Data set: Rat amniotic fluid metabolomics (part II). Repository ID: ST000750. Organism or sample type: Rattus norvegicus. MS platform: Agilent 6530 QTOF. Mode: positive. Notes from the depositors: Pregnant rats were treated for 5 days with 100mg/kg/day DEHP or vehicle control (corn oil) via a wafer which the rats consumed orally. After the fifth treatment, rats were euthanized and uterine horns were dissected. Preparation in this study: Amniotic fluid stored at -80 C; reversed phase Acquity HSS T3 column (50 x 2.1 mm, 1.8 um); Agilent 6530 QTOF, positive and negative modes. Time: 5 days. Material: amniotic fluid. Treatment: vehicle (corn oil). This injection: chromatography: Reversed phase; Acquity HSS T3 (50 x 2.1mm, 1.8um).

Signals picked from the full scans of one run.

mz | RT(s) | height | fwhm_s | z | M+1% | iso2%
774.542 | 1520 | 5.0e3 | 4 | - | - | -
818.603 | 1520 | 4.0e3 | 6 | 1 | 63 | -
816.580 | 1520 | 3.4e3 | 6 | - | - | -
859.603 | 1520 | 2.8e3 | 5 | - | - | -
229.944 | 1520 | 2.4e3 | 17 | - | - | -
794.595 | 1521 | 2.6e3 | 6 | 1 | 56 | -
752.558 | 1522 | 1.2e4 | 5 | 1 | 49 | 19
395.757 | 1522 | 9.2e3 | 5 | 2 | 57 | -
776.421 | 1522 | 2.2e3 | 6 | - | - | -
812.616 | 1522 | 9.1e3 | 9 | 1 | 54 | 21
791.412 | 1522 | 2.7e3 | 5 | 1 | 51 | -
590.547 | 1522 | 2.1e3 | 4 | - | - | -
694.496 | 1523 | 9.7e3 | 5 | - | - | -
371.717 | 1523 | 9.3e3 | 5 | 2 | 53 | -
765.379 | 1523 | 9.2e3 | 5 | 1 | 47 | 55
425.786 | 1523 | 6.2e3 | 8 | 2 | 68 | -
722.524 | 1523 | 4.7e3 | 5 | 1 | 46 | 27
688.456 | 1523 | 3.5e3 | 4 | - | - | -
701.411 | 1523 | 3.1e3 | 5 | 1 | 46 | -
755.351 | 1523 | 2.9e3 | 6 | - | - | -
401.221 | 1523 | 2.3e3 | 3 | - | - | -
757.346 | 1523 | 2.3e3 | 6 | - | - | -
723.523 | 1523 | 2.1e3 | 5 | 1 | 60 | -
747.407 | 1523 | 4.1e3 | 5 | 1 | 49 | -
605.422 | 1524 | 4.7e3 | 3 | - | - | -
649.448 | 1524 | 3.3e3 | 3 | - | - | -
537.392 | 1526 | 3.1e3 | 4 | 1 | 37 | -
127.957 | 1526 | 8.7e3 | 11 | - | - | -
842.567 | 1526 | 2.8e3 | 5 | 1 | 57 | 49
506.361 | 1526 | 2.1e3 | 7 | - | - | -
808.615 | 1526 | 2.0e3 | 5 | - | - | -
852.567 | 1527 | 2.5e3 | 6 | 1 | 49 | -
846.562 | 1527 | 2.3e3 | 6 | - | - | -
127.981 | 1527 | 5.9e3 | 11 | - | - | -
144.979 | 1527 | 4.5e3 | 196 | - | - | -
713.582 | 1527 | 2.7e3 | 8 | - | - | -
168.016 | 1527 | 1.9e3 | 23 | - | - | -
926.752 | 1527 | 1.9e3 | 12 | - | - | -
412.302 | 1528 | 3.8e3 | 7 | - | - | -
409.766 | 1528 | 2.5e3 | 8 | - | - | -
205.988 | 1528 | 2.4e3 | 36 | - | - | -
128.975 | 1528 | 2.0e3 | 7 | - | - | -
168.014 | 1528 | 2.0e3 | 6 | - | - | -
272.949 | 1529 | 4.0e3 | 7 | - | - | -
631.575 | 1529 | 3.9e3 | 5 | - | - | -
128.979 | 1529 | 2.4e3 | 25 | - | - | -
408.766 | 1529 | 3.0e3 | 16 | 2 | 74 | -
318.947 | 1529 | 2.0e3 | 5 | - | - | -
395.225 | 1529 | 2.0e3 | 15 | - | - | -
144.980 | 1530 | 4.4e3 | 6 | - | - | -
827.715 | 1530 | 3.8e3 | 4 | - | - | -
689.524 | 1530 | 1.9e3 | 9 | - | - | -
684.205 | 1531 | 3.0e3 | 3 | - | - | -
117.956 | 1531 | 2.1e3 | 22 | - | - | -
689.157 | 1532 | 4.6e3 | 6 | 1 | 60 | 51
685.203 | 1532 | 2.2e3 | 5 | - | - | -
170.990 | 1532 | 1.9e3 | 5 | - | - | -
663.493 | 1533 | 1.1e4 | 6 | 1 | 51 | -
561.396 | 1533 | 1.0e4 | 3 | - | - | -
605.424 | 1533 | 9.8e3 | 3 | - | - | -
517.369 | 1533 | 8.3e3 | 2 | - | - | -
649.450 | 1533 | 6.9e3 | 4 | - | - | -
693.475 | 1533 | 5.0e3 | 5 | - | - | -
473.343 | 1533 | 3.6e3 | 4 | - | - | -
595.382 | 1533 | 3.3e3 | 4 | - | - | -
551.356 | 1533 | 3.0e3 | 4 | - | - | -
426.284 | 1533 | 2.9e3 | 4 | 2 | 45 | -
309.206 | 1533 | 2.6e3 | 4 | - | - | -
185.109 | 1534 | 5.3e3 | 38 | - | - | -
295.193 | 1534 | 2.5e3 | 14 | - | - | -
670.561 | 1534 | 2.0e3 | 20 | - | - | -
796.614 | 1534 | 4.9e3 | 7 | - | - | -
901.726 | 1534 | 2.9e3 | 34 | 1 | 56 | -
127.963 | 1535 | 8.5e3 | 3 | - | - | -
393.275 | 1535 | 2.6e3 | 6 | - | - | -
418.287 | 1535 | 2.4e3 | 6 | - | - | -
392.765 | 1535 | 4.4e3 | 4 | - | - | -
785.647 | 1536 | 5.7e3 | 6 | 1 | 55 | 23
412.304 | 1536 | 5.5e3 | 6 | 2 | 55 | -
746.578 | 1536 | 4.2e3 | 6 | 1 | 45 | 19
797.615 | 1536 | 2.7e3 | 7 | - | - | -
146.955 | 1536 | 2.3e3 | 5 | - | - | -
818.604 | 1536 | 4.7e3 | 7 | 1 | 62 | 25
214.984 | 1536 | 2.7e3 | 66 | - | - | -
768.571 | 1536 | 2.0e3 | 7 | 1 | 60 | -
807.630 | 1537 | 4.8e3 | 6 | 1 | 65 | -
994.715 | 1537 | 2.4e3 | 6 | - | - | -
811.093 | 1538 | 2.7e3 | 5 | - | - | -
506.361 | 1538 | 5.2e3 | 7 | 1 | 35 | -
868.558 | 1538 | 4.6e3 | 7 | 1 | 60 | 49
838.632 | 1538 | 3.0e3 | 8 | 1 | 53 | -
872.570 | 1538 | 2.6e3 | 6 | 1 | 57 | 37
229.942 | 1538 | 2.3e3 | 8 | - | - | -
161.972 | 1538 | 2.1e3 | 54 | - | - | -
860.613 | 1539 | 5.0e3 | 7 | 1 | 57 | -
878.586 | 1539 | 3.6e3 | 7 | 1 | 55 | -
964.534 | 1539 | 2.4e3 | 8 | 1 | 67 | 33
438.793 | 1539 | 2.4e3 | 7 | 1 | 36 | -
478.765 | 1539 | 2.2e3 | 8 | 2 | 55 | -
906.000 | 1539 | 2.0e3 | 5 | - | - | -
535.412 | 1539 | 2.4e3 | 5 | - | - | -
822.634 | 1540 | 3.1e3 | 9 | 1 | 54 | -
844.618 | 1541 | 3.9e3 | 6 | 1 | 61 | 26
895.624 | 1542 | 2.5e3 | 7 | - | - | -
891.612 | 1542 | 2.1e3 | 4 | - | - | -
783.628 | 1542 | 2.2e3 | 5 | - | - | -
426.805 | 1542 | 1.9e3 | 9 | 2 | 71 | -
434.299 | 1543 | 4.1e3 | 7 | 2 | 66 | -
901.708 | 1543 | 2.9e3 | 5 | 1 | 67 | -
127.962 | 1543 | 9.1e3 | 4 | - | - | -
201.010 | 1543 | 2.0e3 | 27 | - | - | -
666.574 | 1544 | 2.1e3 | 5 | - | - | -
926.788 | 1544 | 2.3e3 | 9 | - | - | -
170.991 | 1544 | 2.0e3 | 15 | - | - | -
577.481 | 1545 | 2.1e3 | 6 | - | - | -
605.425 | 1546 | 3.2e3 | 2 | - | - | -
561.398 | 1546 | 2.8e3 | 3 | - | - | -
649.446 | 1546 | 2.8e3 | 4 | - | - | -
270.938 | 1546 | 2.0e3 | 4 | - | - | -
305.017 | 1546 | 2.5e3 | 10 | - | - | -
369.354 | 1547 | 3.4e3 | 7 | - | - | -
929.762 | 1548 | 2.5e3 | 79 | - | - | -
316.234 | 1548 | 2.4e3 | 5 | 2 | 42 | -
270.933 | 1548 | 2.3e3 | 5 | - | - | -
127.957 | 1549 | 9.5e3 | 9 | - | - | -
697.583 | 1549 | 2.5e3 | 33 | - | - | -
304.948 | 1549 | 2.4e3 | 27 | - | - | -
128.979 | 1549 | 2.2e3 | 16 | - | - | -
865.718 | 1549 | 2.0e3 | 5 | - | - | -
182.970 | 1550 | 4.1e3 | 30 | - | - | -
205.987 | 1550 | 2.2e3 | 23 | - | - | -
865.723 | 1550 | 2.0e3 | 14 | - | - | -
169.077 | 1550 | 2.5e3 | 7 | - | - | -
295.192 | 1551 | 2.5e3 | 5 | - | - | -
318.949 | 1551 | 2.1e3 | 13 | - | - | -
927.761 | 1552 | 2.7e3 | 22 | - | - | -
290.933 | 1552 | 2.1e3 | 28 | - | - | -
426.795 | 1553 | 2.5e3 | 11 | 2 | 55 | -
814.636 | 1553 | 2.3e3 | 15 | 1 | 63 | 29
304.261 | 1554 | 2.1e3 | 19 | - | - | -
419.309 | 1555 | 2.0e3 | 9 | - | - | -
715.530 | 1556 | 4.0e3 | 6 | 1 | 57 | -
411.811 | 1557 | 2.3e3 | 4 | 2 | 75 | -
158.995 | 1557 | 2.8e3 | 59 | - | - | -
127.979 | 1558 | 5.6e3 | 4 | - | - | -
603.501 | 1558 | 2.2e3 | 8 | 1 | 41 | -
605.427 | 1559 | 1.1e4 | 2 | 1 | 36 | -
561.401 | 1559 | 1.0e4 | 3 | 1 | 35 | -
649.451 | 1559 | 1.0e4 | 2 | 1 | 33 | -
517.372 | 1559 | 8.6e3 | 2 | - | - | -
595.383 | 1559 | 6.5e3 | 2 | - | - | -
639.408 | 1559 | 6.3e3 | 2 | - | - | -
551.356 | 1559 | 6.1e3 | 2 | - | - | -
683.435 | 1559 | 5.8e3 | 2 | - | - | -
473.345 | 1559 | 5.6e3 | 5 | - | - | -
737.504 | 1559 | 5.5e3 | 3 | - | - | -
587.549 | 1559 | 4.6e3 | 6 | 1 | 41 | 11
727.460 | 1559 | 4.5e3 | 2 | 1 | 49 | -
771.490 | 1559 | 3.4e3 | 2 | - | - | -
694.481 | 1559 | 3.3e3 | 2 | - | - | -
825.552 | 1559 | 2.9e3 | 3 | - | - | -
815.519 | 1559 | 2.0e3 | 2 | - | - | -
799.670 | 1559 | 1.9e3 | 20 | - | - | -
507.330 | 1559 | 3.3e3 | 3 | - | - | -
473.349 | 1559 | 3.1e3 | 5 | - | - | -
136.063 | 1559 | 1.9e3 | 90 | - | - | -
616.564 | 1561 | 5.6e3 | 5 | 1 | 43 | -
329.241 | 1561 | 2.3e3 | 6 | 2 | 50 | -
902.733 | 1561 | 2.1e3 | 19 | - | - | -
309.209 | 1562 | 2.7e3 | 48 | - | - | -
170.989 | 1562 | 2.0e3 | 11 | - | - | -
127.956 | 1563 | 8.7e3 | 9 | - | - | -
295.194 | 1563 | 2.8e3 | 16 | - | - | -
272.947 | 1564 | 4.2e3 | 94 | - | - | -
424.817 | 1564 | 3.4e3 | 6 | 2 | 75 | -
384.765 | 1564 | 2.8e3 | 7 | - | - | -
117.956 | 1564 | 2.7e3 | 29 | - | - | -
810.677 | 1564 | 2.5e3 | 3 | 1 | 78 | -
730.578 | 1564 | 2.3e3 | 7 | - | - | -
100.962 | 1564 | 2.2e3 | 30 | - | - | -
210.009 | 1565 | 1.9e3 | 21 | - | - | -
780.591 | 1566 | 4.5e3 | 7 | - | - | -
409.773 | 1566 | 4.9e3 | 6 | 2 | 56 | -
900.732 | 1566 | 2.5e3 | 24 | - | - | -
927.765 | 1566 | 2.1e3 | 16 | - | - | -
360.324 | 1567 | 3.6e3 | 46 | - | - | -
748.621 | 1567 | 2.0e3 | 10 | 1 | 64 | -
305.018 | 1568 | 2.4e3 | 21 | - | - | -
318.949 | 1568 | 2.0e3 | 23 | - | - | -
185.111 | 1569 | 5.0e3 | 74 | - | - | -
182.969 | 1569 | 4.1e3 | 25 | - | - | -
813.680 | 1569 | 3.5e3 | 6 | 1 | 56 | -
665.513 | 1569 | 8.4e3 | 6 | - | - | -
185.989 | 1569 | 4.6e3 | 34 | - | - | -
144.065 | 1569 | 3.0e3 | 6 | - | - | -
813.688 | 1569 | 2.9e3 | 9 | 1 | 68 | -
426.319 | 1570 | 3.5e3 | 8 | 2 | 64 | -
900.718 | 1570 | 2.1e3 | 4 | - | - | -
127.963 | 1571 | 9.7e3 | 5 | - | - | -
178.949 | 1571 | 2.6e3 | 58 | - | - | -
142.031 | 1571 | 2.0e3 | 10 | - | - | -
323.225 | 1571 | 1.9e3 | 15 | - | - | -
143.028 | 1572 | 3.0e3 | 6 | - | - | -
902.736 | 1573 | 2.4e3 | 33 | - | - | -
921.727 | 1573 | 2.1e3 | 43 | - | - | -
157.084 | 1574 | 2.1e3 | 76 | - | - | -
877.717 | 1575 | 2.6e3 | 13 | - | - | -
629.519 | 1575 | 1.9e3 | 8 | 1 | 46 | -
205.988 | 1575 | 2.5e3 | 25 | - | - | -
323.229 | 1575 | 2.0e3 | 9 | - | - | -
304.261 | 1576 | 2.7e3 | 27 | - | - | -
919.719 | 1576 | 2.3e3 | 42 | - | - | -
697.580 | 1577 | 2.1e3 | 11 | - | - | -
395.223 | 1578 | 1.9e3 | 37 | - | - | -
885.676 | 1578 | 3.9e3 | 60 | - | - | -
270.934 | 1578 | 2.7e3 | 17 | - | - | -
295.194 | 1579 | 3.0e3 | 16 | - | - | -
133.971 | 1579 | 2.2e3 | 6 | - | - | -
900.720 | 1580 | 2.3e3 | 36 | - | - | -
290.932 | 1580 | 1.9e3 | 5 | - | - | -
170.989 | 1581 | 2.0e3 | 14 | - | - | -
809.651 | 1582 | 1.1e4 | 7 | 1 | 51 | 19
455.288 | 1582 | 2.8e3 | 8 | 2 | 67 | -
117.957 | 1582 | 2.5e3 | 16 | - | - | -
305.018 | 1582 | 2.4e3 | 6 | - | - | -
182.969 | 1582 | 3.8e3 | 5 | - | - | -
290.935 | 1582 | 1.9e3 | 16 | - | - | -
928.818 | 1582 | 1.9e3 | 17 | - | - | -
304.948 | 1583 | 2.2e3 | 3 | - | - | -
127.957 | 1584 | 9.5e3 | 17 | - | - | -
641.512 | 1584 | 9.3e3 | 6 | - | - | -
127.980 | 1584 | 5.9e3 | 5 | - | - | -
642.530 | 1584 | 4.4e3 | 5 | - | - | -
147.955 | 1584 | 4.1e3 | 19 | - | - | -
907.763 | 1584 | 5.7e3 | 94 | 1 | 35 | 18
899.718 | 1584 | 3.4e3 | 59 | 1 | 69 | -
886.675 | 1585 | 2.8e3 | 28 | - | - | -
691.528 | 1585 | 7.6e3 | 6 | 1 | 47 | -
533.400 | 1585 | 1.9e3 | 5 | - | - | -
929.778 | 1586 | 2.2e3 | 9 | - | - | -
304.943 | 1587 | 2.1e3 | 4 | - | - | -
100.961 | 1587 | 1.9e3 | 24 | - | - | -
463.281 | 1588 | 2.6e3 | 5 | 2 | 40 | -
898.638 | 1588 | 2.3e3 | 9 | - | - | -
468.295 | 1589 | 4.9e3 | 8 | 2 | 54 | -
812.614 | 1589 | 3.7e3 | 6 | - | - | -
832.651 | 1589 | 3.2e3 | 7 | 2 | 90 | -
888.623 | 1589 | 2.1e3 | 8 | 1 | 82 | -
435.305 | 1589 | 6.2e3 | 8 | 2 | 63 | -
893.624 | 1589 | 4.2e3 | 6 | 1 | 62 | 58
436.306 | 1589 | 3.6e3 | 7 | 2 | 55 | -
989.595 | 1589 | 2.0e3 | 6 | - | - | -
897.637 | 1590 | 4.0e3 | 6 | - | - | -
908.600 | 1590 | 2.1e3 | 7 | 1 | 90 | -
887.624 | 1590 | 2.6e3 | 7 | - | - | -
834.674 | 1590 | 2.5e3 | 6 | - | - | -
820.663 | 1591 | 4.3e3 | 6 | 1 | 58 | 22
178.954 | 1592 | 1.9e3 | 4 | - | - | -
127.957 | 1592 | 9.0e3 | 4 | - | - | -
214.986 | 1592 | 2.5e3 | 11 | - | - | -
929.783 | 1594 | 1.9e3 | 4 | - | - | -
640.588 | 1594 | 2.0e3 | 6 | - | - | -
127.964 | 1595 | 8.6e3 | 5 | - | - | -
317.242 | 1595 | 3.6e3 | 6 | 2 | 36 | -
182.971 | 1595 | 4.0e3 | 82 | 1 | 20 | -
886.679 | 1596 | 2.6e3 | 24 | - | - | -
323.225 | 1596 | 2.1e3 | 9 | - | - | -
191.022 | 1596 | 2.1e3 | 69 | - | - | -
667.529 | 1597 | 7.7e3 | 12 | - | - | -
717.548 | 1597 | 2.3e3 | 12 | 1 | 48 | -
168.016 | 1598 | 2.0e3 | 28 | - | - | -
318.949 | 1598 | 1.9e3 | 26 | - | - | -
305.017 | 1599 | 2.5e3 | 5 | - | - | -
290.933 | 1599 | 2.0e3 | 14 | - | - | -
127.957 | 1600 | 9.8e3 | 16 | - | - | -
100.962 | 1600 | 2.0e3 | 72 | - | - | -
158.995 | 1601 | 2.6e3 | 5 | - | - | -
167.065 | 1601 | 6.1e3 | 20 | - | - | -
668.537 | 1601 | 3.8e3 | 6 | - | - | -
691.529 | 1601 | 3.4e3 | 7 | 1 | 46 | 29
295.194 | 1602 | 2.8e3 | 22 | - | - | -
850.685 | 1603 | 2.2e3 | 9 | - | - | -
270.936 | 1604 | 2.5e3 | 11 | - | - | -
229.941 | 1604 | 2.8e3 | 69 | - | - | -
158.997 | 1604 | 2.5e3 | 5 | - | - | -
178.951 | 1605 | 2.5e3 | 18 | - | - | -
877.721 | 1605 | 2.0e3 | 10 | - | - | -
170.990 | 1605 | 1.9e3 | 12 | - | - | -
169.100 | 1605 | 1.9e3 | 3 | - | - | -
147.955 | 1606 | 3.7e3 | 49 | - | - | -
309.211 | 1607 | 2.7e3 | 25 | - | - | -
323.229 | 1608 | 2.0e3 | 5 | - | - | -
133.969 | 1608 | 1.9e3 | 4 | - | - | -
949.726 | 1609 | 2.5e3 | 45 | 1 | 74 | -
270.935 | 1609 | 2.3e3 | 9 | - | - | -
649.515 | 1609 | 2.0e3 | 10 | 1 | 57 | -
330.250 | 1611 | 3.3e3 | 8 | 2 | 54 | -
670.559 | 1611 | 1.9e3 | 11 | - | - | -
764.178 | 1612 | 3.1e3 | 7 | - | - | -
127.963 | 1612 | 9.5e3 | 3 | - | - | -
763.178 | 1612 | 3.9e3 | 7 | - | - | -
765.177 | 1612 | 2.5e3 | 7 | 1 | 51 | -
128.979 | 1612 | 2.2e3 | 15 | - | - | -
170.990 | 1612 | 1.9e3 | 6 | - | - | -
214.985 | 1613 | 2.3e3 | 19 | - | - | -
693.544 | 1614 | 4.8e3 | 7 | - | - | -
342.252 | 1614 | 3.0e3 | 7 | 2 | 53 | -
295.198 | 1614 | 2.6e3 | 4 | - | - | -
694.557 | 1614 | 2.4e3 | 7 | - | - | -
789.683 | 1614 | 2.2e3 | 7 | 1 | 50 | -
158.995 | 1615 | 2.7e3 | 23 | - | - | -
414.319 | 1615 | 2.6e3 | 9 | - | - | -
127.980 | 1615 | 5.6e3 | 3 | - | - | -
167.068 | 1615 | 4.9e3 | 6 | - | - | -
342.249 | 1615 | 2.6e3 | 8 | - | - | -
143.028 | 1616 | 2.9e3 | 10 | - | - | -
117.958 | 1617 | 2.5e3 | 59 | - | - | -
595.384 | 1618 | 8.3e3 | 3 | - | - | -
639.410 | 1618 | 8.1e3 | 4 | - | - | -
473.346 | 1618 | 7.4e3 | 3 | 1 | 26 | -
727.463 | 1618 | 6.0e3 | 4 | - | - | -
815.515 | 1618 | 2.5e3 | 4 | - | - | -
349.187 | 1618 | 2.2e3 | 3 | - | - | -
869.584 | 1618 | 2.0e3 | 3 | - | - | -
463.304 | 1618 | 2.0e3 | 4 | - | - | -
517.371 | 1618 | 1.2e4 | 4 | - | - | -
551.357 | 1618 | 6.4e3 | 4 | 1 | 36 | -
507.331 | 1618 | 4.2e3 | 3 | 1 | 46 | -
537.343 | 1618 | 2.6e3 | 3 | - | - | -
290.934 | 1618 | 2.0e3 | 10 | - | - | -
305.155 | 1619 | 2.2e3 | 3 | - | - | -
304.948 | 1619 | 2.0e3 | 10 | - | - | -
295.194 | 1619 | 2.9e3 | 15 | - | - | -
205.988 | 1619 | 2.2e3 | 56 | - | - | -
305.017 | 1620 | 2.5e3 | 10 | - | - | -
336.225 | 1620 | 2.1e3 | 4 | - | - | -
625.515 | 1620 | 2.0e3 | 7 | - | - | -
167.065 | 1620 | 5.7e3 | 30 | - | - | -
801.685 | 1620 | 3.5e3 | 9 | 1 | 57 | -
670.587 | 1620 | 2.1e3 | 5 | - | - | -
214.982 | 1620 | 2.1e3 | 6 | - | - | -
133.969 | 1620 | 1.9e3 | 5 | - | - | -
127.982 | 1621 | 6.0e3 | 8 | - | - | -
420.320 | 1621 | 5.2e3 | 9 | 2 | 56 | -
815.699 | 1623 | 4.1e3 | 10 | 1 | 57 | -
270.933 | 1623 | 2.3e3 | 5 | - | - | -
427.327 | 1624 | 6.0e3 | 9 | 2 | 59 | -
851.708 | 1626 | 2.9e3 | 89 | - | - | -
304.261 | 1626 | 2.9e3 | 44 | - | - | -
170.991 | 1626 | 2.1e3 | 17 | - | - | -
185.111 | 1627 | 4.9e3 | 30 | - | - | -
304.997 | 1628 | 2.5e3 | 7 | - | - | -
128.978 | 1628 | 2.3e3 | 19 | - | - | -
272.947 | 1628 | 3.7e3 | 20 | - | - | -
693.545 | 1628 | 3.4e3 | 11 | - | - | -
270.936 | 1628 | 2.3e3 | 20 | - | - | -
157.084 | 1631 | 2.3e3 | 52 | - | - | -
133.969 | 1631 | 2.0e3 | 9 | - | - | -
425.825 | 1633 | 2.5e3 | 8 | - | - | -
214.985 | 1633 | 2.3e3 | 20 | - | - | -
295.197 | 1634 | 3.3e3 | 6 | - | - | -
185.110 | 1634 | 4.6e3 | 6 | - | - | -
670.558 | 1635 | 2.4e3 | 12 | - | - | -
178.949 | 1635 | 2.6e3 | 68 | - | - | -
270.936 | 1635 | 2.3e3 | 48 | - | - | -
670.567 | 1635 | 2.2e3 | 15 | - | - | -
290.935 | 1635 | 2.1e3 | 7 | - | - | -
187.984 | 1637 | 3.0e3 | 90 | - | - | -
295.192 | 1637 | 3.1e3 | 8 | - | - | -
651.532 | 1638 | 2.5e3 | 8 | 1 | 53 | -
309.210 | 1638 | 2.9e3 | 38 | - | - | -
128.983 | 1639 | 2.4e3 | 6 | - | - | -
127.979 | 1639 | 6.0e3 | 5 | - | - | -
644.596 | 1640 | 1.1e4 | 7 | 1 | 50 | 15
290.931 | 1640 | 1.9e3 | 10 | - | - | -
395.223 | 1641 | 1.9e3 | 36 | - | - | -
323.227 | 1642 | 2.5e3 | 38 | - | - | -
270.933 | 1643 | 2.2e3 | 6 | - | - | -
170.992 | 1643 | 1.9e3 | 15 | - | - | -
369.352 | 1644 | 4.6e3 | 71 | - | - | -
448.358 | 1644 | 2.0e3 | 11 | - | - | -
295.197 | 1644 | 3.1e3 | 6 | - | - | -
214.983 | 1644 | 2.3e3 | 25 | - | - | -
158.996 | 1645 | 2.7e3 | 16 | - | - | -
719.561 | 1646 | 2.1e3 | 10 | 1 | 59 | 48
157.084 | 1647 | 2.0e3 | 4 | - | - | -
128.981 | 1648 | 2.4e3 | 8 | - | - | -
295.195 | 1648 | 3.0e3 | 10 | - | - | -
133.970 | 1649 | 2.0e3 | 7 | - | - | -
182.968 | 1650 | 3.6e3 | 7 | - | - | -
142.031 | 1650 | 1.9e3 | 7 | - | - | -
127.979 | 1652 | 6.2e3 | 10 | - | - | -
117.957 | 1652 | 2.7e3 | 18 | - | - | -
167.064 | 1652 | 5.6e3 | 22 | - | - | -
343.792 | 1652 | 3.8e3 | 6 | 2 | 51 | -
147.952 | 1652 | 3.0e3 | 7 | - | - | -
648.628 | 1652 | 3.0e3 | 8 | 1 | 46 | -
144.065 | 1652 | 2.7e3 | 17 | - | - | -
128.977 | 1652 | 2.2e3 | 3 | - | - | -
272.947 | 1653 | 3.5e3 | 24 | - | - | -
